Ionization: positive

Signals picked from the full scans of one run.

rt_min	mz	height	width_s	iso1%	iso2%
14.06	622.276	7.2e1	7	-	-
14.06	918.975	6.9e1	11	61	-
14.06	992.561	6.0e1	7	-	-
14.06	674.433	4.8e1	4	-	-
14.06	739.325	4.8e1	5	-	-
14.06	757.453	4.4e1	11	-	-
14.06	637.257	4.2e1	3	-	-
14.07	529.383	7.0e1	4	-	-
14.07	896.530	6.7e1	6	-	-
14.07	963.510	6.2e1	9	70	-
14.07	657.455	5.9e1	5	-	-
14.07	746.452	5.8e1	5	-	-
14.08	824.537	1.9e2	17	-	-
14.08	825.489	1.7e2	5	-	-
14.08	489.348	1.2e2	26	-	-
14.08	647.390	5.9e1	12	-	-
14.08	417.193	5.2e1	6	59	-
14.08	140.993	4.2e1	15	-	-
14.09	649.398	1.3e2	20	-	-
14.09	823.434	1.1e2	18	78	-
14.09	737.325	9.2e1	12	-	-
14.09	879.539	6.6e1	13	89	-
14.09	444.188	6.0e1	15	-	-
14.09	877.476	4.5e1	4	-	-
14.09	658.473	4.4e1	4	-	-
14.10	803.476	1.2e2	21	-	-
14.10	631.398	9.8e1	5	-	-
14.10	697.297	9.0e1	8	-	-
14.10	918.474	6.4e1	17	90	-
14.10	799.459	6.2e1	11	-	-
14.10	800.473	5.7e1	3	-	-
14.10	417.187	5.6e1	13	54	-
14.10	659.337	4.7e1	4	-	-
14.10	820.469	8.6e1	3	-	-
14.10	887.392	7.4e1	9	-	-
14.10	653.274	7.2e1	4	-	-
14.10	851.394	7.1e1	9	-	-
14.10	805.491	6.1e1	7	-	-
14.10	888.416	5.9e1	7	-	-
14.10	785.484	5.2e1	5	-	-
14.10	856.536	4.9e1	13	-	-
14.11	777.467	1.9e2	19	-	-
14.11	780.530	1.2e2	13	-	-
14.11	1008.548	1.1e2	23	-	-
14.11	307.219	9.0e1	23	-	-
14.11	243.882	6.1e1	8	-	-
14.11	857.511	5.6e1	4	-	-
14.11	393.268	4.9e1	10	-	-
14.11	519.363	4.3e1	5	-	-
14.12	744.470	1.3e2	3	-	-
14.12	609.444	1.2e2	14	49	-
14.12	651.407	9.8e1	14	-	-
14.12	910.473	9.7e1	17	-	-
14.12	625.427	7.6e1	9	-	-
14.12	741.448	6.0e1	4	-	-
14.12	911.987	5.6e1	9	-	-
14.12	858.530	4.2e1	5	-	-
14.13	513.238	1.5e2	22	-	-
14.13	816.438	1.3e2	23	-	-
14.13	811.519	8.6e1	13	-	-
14.13	531.369	6.5e1	4	-	-
14.13	725.450	6.2e1	15	-	-
14.13	951.557	5.9e1	11	-	-
14.13	997.329	4.6e1	16	-	-
14.13	512.232	4.5e1	11	-	-
14.13	1027.478	4.3e1	8	-	-
14.13	901.396	4.2e1	8	-	-
14.14	1007.543	1.9e2	23	-	-
14.14	514.237	9.9e1	23	48	-
14.14	897.416	7.4e1	16	-	-
14.14	367.138	7.3e1	15	-	-
14.14	318.210	5.8e1	4	-	-
14.14	641.438	5.2e1	9	-	-
14.14	879.406	5.0e1	8	-	-
14.14	263.236	4.8e1	5	-	-
14.15	573.389	1.5e2	6	-	-
14.15	657.293	1.3e2	5	-	-
14.15	355.277	9.1e1	18	-	-
14.15	470.275	7.6e1	26	-	-
14.15	723.293	5.9e1	4	-	-
14.15	763.472	5.2e1	10	-	-
14.15	787.485	5.1e1	4	78	-
14.15	369.142	4.4e1	4	-	-
14.15	1009.544	4.3e1	10	-	-
14.16	691.424	9.5e1	14	49	-
14.16	624.389	9.3e1	6	-	-
14.16	687.293	8.4e1	3	-	-
14.16	820.488	6.3e1	2	-	-
14.16	563.383	6.1e1	9	-	-
14.16	337.267	5.3e1	18	-	-
14.16	411.250	5.2e1	8	-	-
14.16	418.196	1.9e2	26	-	-
14.16	317.205	1.9e2	15	-	-
14.16	744.465	1.4e2	23	-	-
14.16	632.398	1.3e2	19	-	-
14.16	566.401	1.2e2	9	-	-
14.16	992.560	1.0e2	5	-	-
14.16	816.936	8.2e1	14	-	-
14.16	181.119	6.8e1	17	-	-
14.16	853.418	6.7e1	7	-	-
14.16	530.377	6.6e1	17	-	-
14.16	884.429	4.9e1	5	-	-
14.16	547.381	4.9e1	9	-	-
14.16	391.273	4.8e1	17	-	-
14.16	912.478	4.8e1	13	-	-
14.16	411.238	4.7e1	6	-	-
14.17	881.416	1.5e2	10	-	-
14.17	1002.591	1.4e2	24	-	-
14.17	635.405	1.3e2	13	43	-
14.17	665.402	8.2e1	15	-	-
14.17	882.430	7.5e1	4	-	-
14.17	399.244	7.2e1	9	-	-
14.17	807.939	5.8e1	9	-	-
14.17	531.376	5.6e1	9	-	-
14.17	167.105	5.1e1	15	-	-
14.17	899.387	4.7e1	7	-	-
14.17	785.486	4.7e1	3	-	-
14.18	810.521	1.6e2	17	-	-
14.18	291.190	9.7e1	6	-	-
14.18	910.976	9.1e1	18	99	-
14.18	771.493	8.6e1	16	-	-
14.18	315.188	5.6e1	6	-	-
14.18	654.411	5.3e1	3	-	-
14.19	635.413	1.3e2	11	43	-
14.19	613.394	8.6e1	9	-	-
14.19	587.398	7.9e1	7	60	-
14.19	233.151	7.4e1	14	-	-
14.19	789.508	5.4e1	4	-	-
14.19	800.504	4.4e1	5	-	-
14.20	649.401	1.5e2	16	-	-
14.20	418.698	9.8e1	26	-	-
14.20	343.222	7.7e1	14	-	-
14.20	665.393	7.6e1	12	46	-
14.20	347.231	6.2e1	12	-	-
14.20	658.305	5.6e1	4	-	-
14.20	838.408	5.4e1	5	-	-
14.20	879.556	5.1e1	5	-	-
14.20	753.295	5.0e1	5	-	-
14.20	640.421	5.0e1	4	-	-
14.20	911.972	4.8e1	9	-	-
14.20	669.288	4.6e1	7	-	-
14.20	419.692	4.6e1	4	-	-
14.20	736.475	4.3e1	10	-	-
14.21	986.591	1.1e2	20	-	-
14.21	723.300	6.8e1	11	-	-
14.21	741.446	5.4e1	2	-	-
14.21	579.374	5.0e1	11	-	-
14.21	669.278	4.8e1	5	-	-
14.21	516.370	4.8e1	8	-	-
14.21	251.163	4.6e1	8	-	-
14.21	443.315	4.5e1	6	-	-
14.21	399.251	9.6e1	9	-	-
14.21	365.241	8.7e1	9	-	-
14.21	772.484	8.4e1	10	-	-
14.21	435.283	7.3e1	7	-	-
14.21	367.131	7.0e1	9	-	-
14.21	381.235	6.6e1	15	-	-
14.21	736.489	5.4e1	7	-	-
14.21	902.978	4.5e1	10	105	-
14.22	664.404	9.4e1	15	-	-
14.22	650.404	8.6e1	21	-	-
14.22	807.437	8.1e1	14	76	-
14.22	1025.488	6.6e1	9	64	-
14.22	674.427	6.6e1	8	-	-
14.22	820.473	5.9e1	11	-	-
14.22	648.395	5.2e1	18	-	-
14.22	897.406	4.9e1	7	-	-
14.22	393.267	4.2e1	4	-	-
14.22	752.504	4.2e1	5	-	-
14.23	672.417	1.8e2	16	-	-
14.23	529.378	1.5e2	13	-	-
14.23	991.552	1.4e2	19	60	-
14.23	619.417	1.3e2	4	-	-
14.23	851.403	9.4e1	14	57	-
14.23	513.736	8.8e1	23	-	-
14.23	519.364	6.9e1	4	-	-
14.23	316.197	4.7e1	17	-	-
14.23	426.199	4.4e1	4	-	-
14.23	935.333	4.3e1	9	-	-
14.24	780.534	1.4e2	22	33	-
14.24	291.191	9.6e1	9	-	-
14.24	299.196	8.5e1	13	-	-
14.24	666.401	4.6e1	8	-	-
14.24	677.403	4.5e1	9	68	-
14.25	882.416	7.3e1	14	-	-
14.25	661.400	7.2e1	6	-	-
14.25	883.410	7.2e1	11	51	56
14.25	825.545	6.5e1	7	-	-
14.25	807.448	6.0e1	5	-	-
14.25	409.270	5.9e1	9	-	-
14.25	1071.496	4.5e1	9	-	-
14.25	662.420	4.4e1	5	-	-
14.26	419.196	1.1e2	20	-	-
14.26	475.335	9.6e1	10	39	-
14.26	646.396	9.3e1	15	-	-
14.26	647.392	8.3e1	13	-	-
14.26	772.487	6.2e1	2	-	-
14.26	688.410	5.7e1	8	-	-
14.27	673.418	1.7e2	14	-	-
14.27	631.393	1.6e2	15	-	-
14.27	573.386	1.5e2	17	49	-
14.27	614.396	7.1e1	16	-	-
14.27	641.434	5.5e1	4	-	-
14.27	517.347	1.2e2	12	-	-
14.27	625.442	7.3e1	11	-	-
14.27	505.347	6.6e1	10	-	-
14.27	622.276	6.5e1	4	-	-
14.27	545.375	4.6e1	24	-	-
14.28	655.427	9.2e1	6	50	-
14.28	889.514	8.3e1	6	-	-
14.28	426.191	5.2e1	5	-	-
14.29	689.409	5.1e1	5	-	-
14.29	263.235	4.8e1	4	-	-
14.29	692.424	4.4e1	5	-	-
14.30	395.249	6.5e1	14	-	-
14.30	805.487	5.1e1	10	-	-
14.31	243.880	5.9e1	4	-	-
14.31	140.988	5.6e1	4	-	-
14.31	1003.604	5.1e1	6	-	-
14.32	640.281	1.0e2	19	-	-
14.32	752.490	7.2e1	7	-	-
14.32	647.385	6.4e1	7	-	-
14.32	382.243	4.8e1	6	-	-
14.32	753.277	5.2e1	6	-	-
14.32	736.477	4.9e1	5	-	-
14.32	623.417	4.6e1	5	-	-
14.32	879.402	4.6e1	6	-	-
14.33	819.469	1.1e2	5	-	-
14.33	689.274	8.1e1	10	-	-
14.34	470.281	5.4e1	5	-	-
14.34	521.242	4.8e1	4	-	-
14.34	753.483	4.3e1	12	-	-
14.35	889.520	8.2e1	7	54	-
14.35	607.288	5.7e1	8	-	-
14.36	819.459	1.0e2	4	-	-
14.36	840.532	8.5e1	5	43	-
14.36	741.459	5.3e1	5	-	-
14.36	426.199	5.0e1	5	-	-
14.36	753.303	4.6e1	3	-	-
14.36	804.491	4.6e1	5	-	-
14.37	687.267	1.3e2	10	-	-
14.37	669.257	7.4e1	7	-	-
14.37	535.383	6.4e1	6	-	-
14.37	512.226	4.7e1	5	-	-
14.38	757.437	4.7e1	6	-	-
14.38	704.269	4.6e1	5	-	-
14.38	690.277	4.4e1	8	-	-
14.38	726.460	1.2e2	14	-	-
14.38	672.281	9.5e1	7	-	-
14.38	752.480	9.1e1	8	-	-
14.38	673.277	7.3e1	10	-	-
14.38	669.267	6.7e1	9	-	-
14.38	719.258	5.4e1	11	43	-
14.39	516.368	6.6e1	12	-	-
14.39	884.563	6.3e1	4	-	-
14.39	695.425	4.4e1	6	-	-
14.40	688.275	5.3e1	9	-	-
14.41	703.274	8.3e1	9	-	-
14.41	721.271	4.9e1	9	-	-
14.42	733.391	6.3e1	3	53	-
14.42	727.468	5.9e1	4	-	-
14.42	758.457	4.6e1	5	-	-
14.43	717.411	1.5e2	13	-	-
14.43	718.432	1.2e2	10	-	-
14.43	627.441	5.9e1	7	-	-
14.43	753.493	5.1e1	7	-	-
14.43	515.365	1.9e2	14	-	-
14.43	533.374	1.0e2	13	-	-
14.44	712.446	8.4e1	14	58	-
14.44	182.960	7.8e1	40	-	-
14.44	713.438	4.8e1	8	-	-
14.45	513.732	4.5e1	7	-	-
14.46	672.281	9.5e1	8	-	-
14.46	688.263	5.0e1	5	-	-
14.47	512.230	8.4e1	24	-	-
14.47	736.470	7.9e1	5	-	-
14.47	658.283	6.3e1	6	-	-
14.47	638.434	6.1e1	11	-	-
14.48	703.268	8.8e1	5	65	64
14.48	670.284	7.9e1	9	-	-
14.48	631.387	4.8e1	6	-	-
14.49	626.444	7.8e1	9	-	-
14.49	593.272	4.5e1	12	-	-
14.49	753.481	4.4e1	5	-	-
14.49	735.409	5.3e1	8	-	-
14.49	728.423	4.3e1	4	-	-
14.51	810.526	6.3e1	4	-	-
14.51	679.401	5.9e1	10	-	-
14.51	365.122	5.2e1	10	-	-
14.51	827.515	5.1e1	6	-	-
14.51	644.449	4.7e1	2	-	-
14.51	470.278	4.4e1	6	-	-
14.52	773.398	7.3e1	8	-	-
14.52	758.444	5.6e1	10	-	-
14.53	784.474	1.1e2	12	-	-
14.53	636.252	9.7e1	11	-	-
14.53	661.388	8.8e1	8	-	-
14.53	417.690	7.9e1	10	-	-
14.53	571.359	5.8e1	7	-	-
14.54	824.534	9.0e1	6	-	-
14.54	823.522	7.8e1	10	-	-
14.54	418.692	7.6e1	16	-	-
14.54	620.261	7.6e1	7	-	-
14.54	742.454	4.3e1	5	-	-
14.54	256.259	1.6e2	14	23	-
14.54	461.318	7.4e1	10	-	-
14.54	733.373	5.6e1	4	-	-
14.54	607.282	5.6e1	10	-	-
14.54	879.412	5.5e1	5	-	-
14.54	881.396	5.3e1	4	-	-
14.55	418.191	1.3e2	11	51	-
14.55	826.510	1.0e2	7	-	-
14.55	517.346	1.0e2	9	-	-
14.55	780.529	9.3e1	7	-	-
14.55	773.415	7.0e1	9	-	-
14.55	783.470	6.3e1	11	-	-
14.55	762.461	5.5e1	7	-	-
14.55	806.936	5.0e1	10	-	-
14.55	877.523	4.9e1	7	-	-
14.55	391.274	4.8e1	4	-	-
14.56	417.188	1.7e2	8	-	-
14.56	582.413	9.4e1	8	-	-
14.56	785.469	6.4e1	7	65	-
14.56	635.407	4.3e1	8	-	-
14.57	808.501	1.2e2	8	-	-
14.57	627.452	7.5e1	5	-	-
14.57	741.443	6.2e1	14	-	-
14.57	585.420	6.0e1	11	-	-
14.57	512.728	5.9e1	20	-	-
14.57	732.553	5.1e1	21	-	-
14.57	830.493	5.0e1	11	-	-
14.57	383.252	4.9e1	7	-	-
14.57	673.265	4.3e1	7	-	-
14.58	634.413	1.2e2	13	-	-
14.58	807.418	5.6e1	12	-	-
14.58	825.549	5.5e1	7	-	-
14.58	879.400	4.9e1	4	-	-
14.58	565.400	4.5e1	6	-	-
14.59	583.408	1.7e2	11	-	-
14.59	625.436	1.6e2	22	47	-
14.59	631.393	7.5e1	19	-	-
14.59	990.537	7.0e1	13	-	-
14.59	657.420	5.4e1	5	-	-
14.59	638.426	4.8e1	3	-	-
14.59	838.521	4.7e1	7	58	-
14.60	584.414	1.1e2	12	-	-
14.60	582.406	9.6e1	12	-	-
14.60	557.387	5.4e1	12	-	-
14.60	605.366	4.4e1	9	-	-
14.60	833.434	1.0e2	13	52	-
14.60	824.543	9.2e1	6	-	-
14.60	419.195	6.3e1	12	-	-
14.60	820.476	5.5e1	8	-	-
14.60	657.429	5.0e1	5	-	-
14.61	797.502	1.1e2	11	-	-
14.61	656.417	9.6e1	10	-	-
14.61	790.346	7.4e1	6	-	-
14.61	757.457	6.4e1	13	-	-
14.61	825.533	5.1e1	4	-	-
14.62	790.332	8.2e1	11	-	-
14.62	786.441	6.3e1	9	-	-
14.62	315.191	4.9e1	18	-	-
14.62	757.470	4.5e1	4	-	-
14.62	565.392	4.3e1	9	-	-
14.63	619.416	8.3e1	6	-	-
14.63	814.521	6.5e1	4	-	-
14.63	663.395	6.3e1	12	-	-
14.63	670.282	4.5e1	3	-	-
14.64	602.414	9.4e1	4	41	-
14.64	829.496	9.0e1	12	-	-
14.64	803.467	8.0e1	9	-	-
14.64	787.477	7.2e1	15	-	-
14.64	840.543	5.5e1	5	-	-
14.64	263.546	5.2e1	4	-	-
14.64	650.414	4.9e1	9	-	-
14.64	789.496	4.5e1	4	-	-
14.64	628.458	4.4e1	6	-	-
14.65	989.530	1.4e2	14	-	-
14.65	659.263	6.5e1	6	-	-
14.65	497.303	1.3e2	10	-	-
14.65	278.243	1.2e2	3	-	-
14.65	501.346	9.8e1	13	-	-
14.66	643.266	1.2e2	12	42	-
14.66	501.351	9.4e1	11	-	-
14.66	823.373	5.8e1	8	-	-
14.66	674.271	4.9e1	8	-	-
14.67	561.394	6.5e1	6	-	-
14.67	644.444	5.9e1	17	-	-
14.67	923.288	4.5e1	7	-	-
14.68	740.460	6.3e1	6	-	-
14.68	810.510	5.1e1	10	-	-
14.68	723.438	4.5e1	13	-	-
14.68	830.510	4.5e1	6	-	-
14.69	766.502	1.6e2	10	64	-
14.69	752.484	1.3e2	15	56	-
14.69	722.445	9.2e1	7	-	-
14.69	487.332	8.0e1	10	-	-
14.69	655.396	5.6e1	4	-	-
14.69	475.309	5.4e1	7	-	-
14.69	515.339	5.1e1	5	-	-
